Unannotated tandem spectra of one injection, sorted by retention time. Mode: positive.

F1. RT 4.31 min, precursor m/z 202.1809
peak_mz,Relative intensity [%]
156.1788,12
159.9520,4
174.1872,56
175.1829,11
178.9785,5
185.1656,6
202.1820,100

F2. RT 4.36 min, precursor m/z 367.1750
peak_mz,Relative intensity [%]
84.0902,8
99.0765,5
107.0831,12
123.1153,5
131.0851,5
133.0266,6
139.0725,7
145.0504,7
149.1291,5
157.0399,6
172.0170,7
175.0058,5
183.1386,6
185.0225,7
193.1217,6
203.0385,5
224.0928,5
226.1030,5
241.0940,7
247.1353,13
263.2057,7
272.1620,7
305.1367,9
307.1506,27
309.0663,5
328.0454,7
337.2067,5
339.8530,6
350.1899,6
363.0905,5
365.1741,8
365.2216,5
367.1726,100

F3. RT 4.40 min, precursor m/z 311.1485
peak_mz,Relative intensity [%]
83.0805,4
96.0912,9
99.9875,7
115.0475,5
119.0852,5
133.0860,8
156.0783,7
163.1110,7
193.1210,4
199.0437,4
207.1362,5
210.0364,5
218.1628,4
232.0970,6
245.1832,4
249.1138,8
251.0995,4
251.1315,7
253.1726,6
258.1891,4
263.1733,7
268.0238,7
275.0821,5
275.2039,16
276.2158,5
285.0547,6
286.0989,5
295.8875,4
299.1500,7
300.1553,6
302.9607,4
309.1297,61
309.2044,11
311.1507,100

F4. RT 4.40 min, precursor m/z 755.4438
peak_mz,Relative intensity [%]
89.0605,5
121.0172,3
143.1073,8
144.1105,6
150.0281,5
153.0891,4
181.0741,5
191.1092,4
197.1361,5
257.0561,4
297.0408,4
331.0516,4
355.2399,4
368.7047,3
385.0912,7
429.1260,6
437.1331,4
439.2055,5
444.1412,4
523.1843,4
523.3065,3
558.2821,4
563.3610,5
589.3668,4
593.2164,5
636.0335,4
649.8144,4
666.7400,4
686.3245,4
694.2612,3
700.2477,4
751.4901,4
752.4878,4
753.4550,6
753.4926,4
755.4406,100

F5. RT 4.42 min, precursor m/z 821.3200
peak_mz,Relative intensity [%]
133.0865,7
153.0926,9
177.1143,9
183.1116,20
185.1301,7
194.1139,10
199.1394,11
227.1434,11
232.1304,8
237.1605,8
242.1623,10
246.1569,7
291.1593,7
324.9150,8
365.1586,9
373.0447,7
386.0881,8
430.1086,11
447.2070,8
463.1114,8
465.1776,7
518.3251,10
521.3063,8
531.1743,7
581.2945,12
601.3430,10
639.2892,14
645.2474,8
657.3616,7
689.3068,7
709.4158,8
754.0055,8
801.3569,12
803.4926,7
817.3491,8
821.3217,100

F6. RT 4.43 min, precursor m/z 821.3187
peak_mz,Relative intensity [%]
79.0567,11
133.1013,16
177.1039,9
178.0848,9
189.1615,8
231.0729,9
235.1549,10
257.8100,10
259.0635,11
306.9735,9
325.0308,9
345.1632,9
387.1968,9
388.1862,9
407.1397,10
407.1843,10
408.1028,8
410.2389,10
423.2458,8
441.2427,9
456.2584,9
461.2740,8
461.7283,10
511.2456,8
543.7358,9
587.2682,9
597.8535,11
601.0962,14
608.7471,8
636.2443,10
662.2044,11
727.2496,9
818.4777,17
819.3605,14
819.4305,17
821.3184,100

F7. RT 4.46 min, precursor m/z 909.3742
peak_mz,Relative intensity [%]
83.0507,8
165.0665,9
177.0869,8
185.1379,9
189.0551,8
199.1127,7
237.0736,19
261.0156,8
279.0976,8
290.1775,7
297.0919,7
306.2090,8
361.1235,7
365.1431,11
379.1086,6
389.0461,7
426.0684,10
452.1803,9
479.3034,8
505.0739,6
509.2720,7
518.1579,7
562.1835,6
567.2297,8
583.0656,8
666.3602,7
670.9030,9
712.2791,9
749.1592,7
753.7465,9
758.9915,7
789.2454,7
878.2666,7
906.4069,8
907.4772,9
909.3740,100

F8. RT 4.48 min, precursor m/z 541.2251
peak_mz,Relative intensity [%]
81.0717,9
93.0682,10
133.0444,9
133.1046,12
191.1396,7
199.1298,8
206.0503,7
215.1804,7
220.1495,9
230.1623,11
257.0825,10
262.1248,7
275.0971,7
282.0876,7
293.1404,7
299.1655,7
301.1418,12
338.0410,7
342.0169,7
355.2527,9
361.1678,9
371.1985,7
402.7153,9
419.2684,8
421.1890,19
427.1712,8
438.9685,7
443.3141,8
461.7641,9
472.1181,8
479.3555,10
481.1928,9
481.2544,8
525.2359,9
539.2047,35
541.2239,100

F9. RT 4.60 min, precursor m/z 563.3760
peak_mz,Relative intensity [%]
87.0422,3
117.0790,3
118.0755,3
121.0967,3
133.0850,4
145.1024,3
155.0742,3
165.1003,3
169.0282,5
194.9996,3
212.1316,3
217.1049,3
218.2000,4
221.1407,3
243.1602,3
255.1654,4
279.1522,3
289.2510,3
347.6624,4
355.6619,3
367.9108,4
375.0235,3
395.2309,3
416.8909,4
420.1576,3
423.1612,3
459.3513,3
469.7709,3
488.1185,3
542.8288,3
544.8647,3
560.2836,4
560.7834,4
561.2570,4
561.3198,14
563.3773,100

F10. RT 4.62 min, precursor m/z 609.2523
peak_mz,Relative intensity [%]
87.0435,11
133.0902,10
141.0713,28
144.0987,10
148.0442,9
155.0781,15
172.9539,9
193.1256,10
225.1811,10
227.1394,11
231.1305,10
232.1387,19
239.1362,10
243.0862,11
245.1385,10
285.2444,9
288.1753,12
351.1706,9
371.2454,11
383.1084,10
413.0982,11
433.1820,9
449.4903,10
471.2421,12
475.2918,11
479.9388,11
488.2411,16
489.2030,16
516.1801,11
533.3840,9
549.2250,15
567.2317,10
606.3591,41
607.3640,18
607.4067,19
609.2488,100

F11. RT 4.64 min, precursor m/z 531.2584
peak_mz,Relative intensity [%]
87.0411,6
89.0625,14
111.9391,5
121.1014,5
124.0769,5
135.1190,6
151.0552,6
165.0882,5
180.0936,5
199.0901,5
207.0686,5
217.0695,5
233.1495,5
235.1376,6
257.2041,6
269.1661,5
293.1350,5
293.1753,6
295.1416,5
311.1931,6
312.1362,5
353.2185,8
355.1696,5
357.1572,10
363.1257,7
383.2702,5
415.2729,7
443.2655,6
469.3262,6
477.9928,6
504.2643,7
515.8434,7
516.2825,5
516.8960,7
529.2709,8
531.2569,100

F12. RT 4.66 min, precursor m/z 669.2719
peak_mz,Relative intensity [%]
115.0744,10
117.0705,10
134.0670,9
143.0861,18
157.0697,10
159.0708,12
179.0963,8
201.1163,10
201.1594,8
208.1385,12
210.1140,10
217.1340,15
225.1818,11
227.1443,10
269.1439,11
289.1747,9
318.1893,9
370.6906,10
383.2021,10
385.1330,10
523.7722,9
529.3209,12
538.5868,11
540.6599,9
549.2455,21
595.4191,12
609.2355,21
610.2507,13
613.1145,8
626.6960,10
647.4136,9
666.3391,11
666.3864,19
666.9174,9
667.4165,15
669.2693,100

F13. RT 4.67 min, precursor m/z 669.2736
peak_mz,Relative intensity [%]
87.0412,8
133.0995,7
169.1007,22
169.1215,13
170.1083,8
171.1383,14
182.0588,8
212.1436,12
213.0568,8
217.1263,10
227.1426,13
229.1198,23
243.1386,8
243.1619,15
255.1716,9
289.1577,11
295.1537,14
324.7016,13
342.1474,8
347.1588,11
369.1671,9
383.2172,9
411.0432,10
417.1607,8
445.2661,11
475.9382,14
484.0923,9
496.3449,10
549.2446,11
568.2238,10
609.2618,31
609.4434,10
610.2825,12
611.2621,8
667.2778,9
669.2722,100

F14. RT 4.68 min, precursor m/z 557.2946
peak_mz,Relative intensity [%]
95.0870,5
117.0797,6
129.0729,5
131.0703,8
133.0866,3
147.1116,3
153.0911,3
170.1265,4
225.1534,3
225.1811,3
247.1412,4
259.1728,5
274.1496,3
279.1750,3
291.2103,6
293.0168,3
294.2446,5
308.6636,4
343.2016,4
400.1088,4
414.2498,3
428.2877,3
459.3013,3
462.2288,3
479.2473,4
482.1955,3
490.2525,3
495.2206,4
510.1658,4
538.0975,3
542.3837,3
554.3552,4
555.2373,6
555.2842,8
555.4231,3
557.2947,100

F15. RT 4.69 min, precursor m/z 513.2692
peak_mz,Relative intensity [%]
89.0612,5
107.0846,5
121.0263,5
133.0900,7
168.1003,4
171.0087,5
221.1662,4
227.1425,5
239.1415,4
265.1669,5
279.2164,4
331.1053,4
345.6816,4
349.2060,4
353.1838,10
391.3850,4
394.1776,4
411.2098,7
417.9700,4
448.3597,4
451.2222,5
452.2359,4
453.2588,4
454.2697,4
455.2703,4
461.1759,4
461.2173,4
462.2217,6
465.2698,4
477.2906,5
478.0739,5
479.2977,5
510.9588,9
511.2513,12
511.3381,8
513.2695,100

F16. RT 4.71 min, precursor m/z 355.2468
peak_mz,Relative intensity [%]
132.0916,12
146.0726,8
156.0745,6
162.0267,9
166.0847,8
181.0826,8
183.1202,8
214.0857,5
222.1567,7
224.0712,8
228.0913,10
238.9443,7
239.1246,7
247.1625,8
281.1165,5
295.1349,5
299.1896,5
327.1708,7
327.2304,6
339.1403,7
353.1883,15
355.2485,100

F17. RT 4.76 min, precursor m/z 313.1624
peak_mz,Relative intensity [%]
79.0502,2
81.0724,3
83.0870,4
114.0967,3
119.0876,4
134.0144,4
136.0605,2
141.1244,5
143.0688,4
151.1104,11
163.1455,3
182.8681,3
193.1236,3
196.1248,3
237.1777,3
240.0722,3
260.8785,2
262.0045,2
273.1529,4
275.2018,3
296.2372,3
297.1378,2
311.1739,3
313.1649,100

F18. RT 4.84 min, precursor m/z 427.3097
peak_mz,Relative intensity [%]
89.0592,3
133.0869,3
171.1386,100
172.1423,12
409.2822,11
410.2841,4

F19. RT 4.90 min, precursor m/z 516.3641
peak_mz,Relative intensity [%]
89.0596,4
127.1115,1
133.0863,4
171.1385,100
172.1418,10
173.1429,1
177.1123,3
303.2188,1
497.3330,19
498.3368,5
514.3586,22
516.3617,1

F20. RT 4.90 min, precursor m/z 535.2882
peak_mz,Relative intensity [%]
95.0868,2
117.0698,2
118.0855,2
127.0980,2
133.0892,3
135.1203,2
171.1362,3
191.1371,2
209.1730,2
211.1322,3
217.1556,5
241.1812,2
258.9917,2
268.1568,2
277.1776,4
293.1909,2
340.0948,2
353.2003,2
358.2638,3
363.1621,6
365.2958,2
417.1720,3
419.1923,2
430.3007,2
439.2182,2
439.2690,4
472.2085,2
478.6829,2
479.0637,2
485.3731,2
490.9701,2
516.2641,2
528.4094,2
528.6948,2
533.2932,100
535.2885,65

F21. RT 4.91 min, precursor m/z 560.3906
peak_mz,Relative intensity [%]
89.0598,5
133.0853,4
171.1383,100
172.1417,12
177.1124,2
303.2168,1
419.2234,1
541.3585,19
542.3634,5
543.3653,1
558.3840,40
560.3870,2

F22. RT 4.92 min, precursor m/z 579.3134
peak_mz,Relative intensity [%]
89.0577,3
118.0880,2
131.0681,2
133.0621,2
135.1037,1
155.0884,2
155.1066,1
171.1362,4
187.1190,2
214.9430,2
225.0082,3
233.1017,1
247.0618,2
249.0398,2
279.2106,1
313.1884,1
337.1974,2
340.7220,2
358.3304,2
363.1743,2
363.2142,2
401.2918,3
419.8875,2
433.3000,3
483.2810,5
484.2993,4
501.3365,2
513.2037,2
533.2993,2
543.3132,1
568.2098,2
576.3302,2
576.8453,2
577.0674,1
577.3201,45
579.3149,100

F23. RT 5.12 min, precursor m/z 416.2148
peak_mz,Relative intensity [%]
91.0537,1
107.0843,2
119.0857,100
120.0889,13
129.0559,2
133.0643,2
135.0803,18
136.0845,3
147.0654,2
281.1388,2
416.2202,3

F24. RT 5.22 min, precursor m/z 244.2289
peak_mz,Relative intensity [%]
79.0580,8
109.1003,8
123.1160,13
144.0907,5
172.9476,7
178.1695,5
179.8735,5
183.1394,6
184.2034,7
185.2122,5
191.1792,6
198.9913,6
202.0719,5
202.2150,100
203.2189,6
207.9641,5
220.9716,7
226.2144,11
230.9634,7
244.2309,69

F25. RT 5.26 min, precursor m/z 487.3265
peak_mz,Relative intensity [%]
79.0544,13
85.0798,9
93.0704,10
105.0681,13
119.0871,9
123.0756,7
133.1034,23
135.1208,8
145.1017,18
146.1127,7
154.8061,7
175.1500,19
184.0283,7
187.1489,16
201.1623,8
211.1523,10
230.1607,11
231.1781,8
240.9800,7
247.1748,9
249.1886,10
301.0410,10
307.2086,8
353.2366,10
400.2120,9
403.4843,8
419.1728,13
421.1459,11
422.2567,9
426.1370,10
437.1879,8
442.1420,9
442.4063,8
444.1475,21
485.2847,14
487.3212,100

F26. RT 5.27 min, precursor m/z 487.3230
peak_mz,Relative intensity [%]
117.0854,9
119.0868,16
120.0865,8
131.0858,9
133.1025,16
143.0923,10
147.1164,14
159.1170,14
173.1358,11
175.1472,12
181.1044,9
187.1539,11
188.1472,14
191.1475,9
213.1487,9
243.1757,13
247.1558,9
247.1722,12
248.1758,12
249.2357,14
277.0084,10
293.2144,23
309.2110,10
310.2159,14
419.1792,26
421.1377,20
424.1996,9
427.2555,15
437.1824,9
443.1687,9
444.1476,14
445.1520,11
449.1929,10
484.2669,12
485.3082,16
487.3218,100

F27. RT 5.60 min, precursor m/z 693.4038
peak_mz,Relative intensity [%]
89.0562,1
129.0707,1
133.0875,2
165.0943,1
182.0925,1
199.1769,2
200.1718,2
201.1691,1
204.2589,1
224.7669,1
319.1386,1
327.2006,1
345.2145,1
349.1815,1
359.2285,1
364.2033,1
371.1613,5
375.1962,1
407.1906,1
495.2291,1
512.2910,1
532.7938,1
573.3383,1
596.3406,1
606.3629,1
610.6441,1
615.4014,1
635.3983,8
636.3968,3
637.4080,1
649.3909,1
688.7576,1
690.4402,2
691.3500,1
691.4761,3
693.4038,100

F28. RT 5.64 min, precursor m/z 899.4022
peak_mz,Relative intensity [%]
169.0845,9
183.1048,11
185.1408,10
205.1887,10
211.1483,9
221.1309,18
243.1344,12
271.1613,9
277.1962,13
313.2814,13
337.2164,23
397.2339,19
455.2834,9
477.2599,14
482.3523,9
485.2567,12
537.2778,10
539.3137,9
540.2611,12
595.3315,9
599.2933,11
609.3886,9
659.2969,13
719.3215,9
737.4562,11
777.3619,12
778.3755,10
779.3433,27
780.3517,13
818.4124,11
837.4044,9
838.3842,13
839.3641,41
840.3716,30
841.3658,14
897.4092,100

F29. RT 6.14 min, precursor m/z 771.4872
peak_mz,Relative intensity [%]
85.1006,2
87.0445,3
89.0600,12
121.0651,1
124.0817,1
131.0714,1
133.0858,15
134.0886,1
155.1009,1
175.0978,2
177.1116,8
199.1246,1
221.1395,4
227.2010,100
228.2038,14
243.1505,2
247.2065,2
265.1660,3
291.2311,3
309.1924,2
353.2155,1
359.2791,3
768.4565,1
768.9829,11
769.4832,8
769.9869,5

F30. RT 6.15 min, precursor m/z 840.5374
peak_mz,Relative intensity [%]
89.0601,2
133.0856,2
227.2007,3
228.2047,2
639.3591,2
836.5832,2
837.5038,4
837.9997,4
838.4966,2
840.5373,100

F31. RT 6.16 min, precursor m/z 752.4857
peak_mz,Relative intensity [%]
89.0595,2
133.0857,3
177.1125,1
227.2022,2
228.2045,2
551.3027,3
749.4489,4
749.9523,3
750.4502,2
752.4855,100

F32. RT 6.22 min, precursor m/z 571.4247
peak_mz,Relative intensity [%]
89.0598,4
133.0859,5
177.1140,2
227.2012,100
228.2047,17
229.2084,2
509.3684,1
553.3949,13
554.3989,4
571.4235,8

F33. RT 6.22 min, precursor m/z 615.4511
peak_mz,Relative intensity [%]
89.0596,6
133.0872,6
177.1122,4
221.1397,1
227.2015,100
228.2041,17
229.2078,1
419.2241,1
553.3943,2
597.4218,9
598.4235,3
615.4507,9

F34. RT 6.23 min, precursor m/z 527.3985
peak_mz,Relative intensity [%]
89.0599,4
133.0861,4
177.1122,2
227.2014,100
228.2048,16
229.2081,2
331.1736,1
509.3686,14
510.3719,4
527.3989,5

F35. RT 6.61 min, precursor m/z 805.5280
peak_mz,Relative intensity [%]
81.0679,1
85.0990,1
89.0608,2
107.0835,2
131.0895,4
133.0906,3
137.1323,2
143.0852,2
159.1169,2
171.1158,2
177.1116,2
177.1644,2
241.2031,1
307.2596,1
309.2570,5
325.2733,2
326.2716,2
369.2780,2
429.3000,3
502.3192,2
510.3228,2
549.3657,1
562.3447,1
569.3466,2
622.3616,2
631.3447,3
663.3795,2
691.3554,2
729.4189,2
730.4190,2
749.4039,3
751.3951,4
787.5266,1
801.5107,2
802.5749,3
805.5263,100

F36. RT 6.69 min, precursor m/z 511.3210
peak_mz,Relative intensity [%]
89.0589,9
95.0859,2
117.0954,4
133.0858,18
137.1285,3
144.0787,3
147.1151,2
155.1018,2
177.1135,5
181.1250,3
195.1154,2
211.2022,3
221.1388,5
227.2005,36
228.2039,2
232.1306,3
233.1629,2
254.1429,3
255.2330,100
256.2339,11
257.2302,2
291.2154,3
338.2348,2
395.2189,5
448.2959,2
500.3402,2
508.2959,2
508.8433,5
509.3331,2
511.3169,94

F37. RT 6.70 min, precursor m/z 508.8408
peak_mz,Relative intensity [%]
85.1010,5
89.0587,7
95.0844,4
112.9534,3
116.0662,2
117.0898,3
133.0830,15
153.0551,2
175.0940,2
177.1131,8
185.0271,2
188.1028,4
211.2052,5
227.1996,31
228.2089,4
251.1851,4
254.1393,3
255.2326,100
256.2348,20
257.2351,3
293.2012,4
331.2627,3
377.2195,3
378.7934,2
387.3157,3
447.2770,5
465.3394,5
505.2935,3
506.3202,8
506.7416,2
507.2892,20

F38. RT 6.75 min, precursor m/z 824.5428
peak_mz,Relative intensity [%]
255.2324,4
256.2356,3
595.3279,3
820.5870,2
821.5925,1
824.5434,100

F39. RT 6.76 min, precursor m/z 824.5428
peak_mz,Relative intensity [%]
255.2327,3
256.2375,3
257.2366,2
595.3308,3
820.5923,2
824.5433,100

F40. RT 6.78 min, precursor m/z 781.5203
peak_mz,Relative intensity [%]
779.5130,100
781.5202,11

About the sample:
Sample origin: Homo sapiens
Instrument: maXis impact HD
Preparation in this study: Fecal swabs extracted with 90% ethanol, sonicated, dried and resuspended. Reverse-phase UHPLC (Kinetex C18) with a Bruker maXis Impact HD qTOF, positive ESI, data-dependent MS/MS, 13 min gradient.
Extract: 90% ethanol-water
Material: stool (fecal swab)
Method: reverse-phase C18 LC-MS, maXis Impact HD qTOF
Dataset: American Gut Phase 1 - Metabolomics
Keywords: human, stool, fecal, metabolome
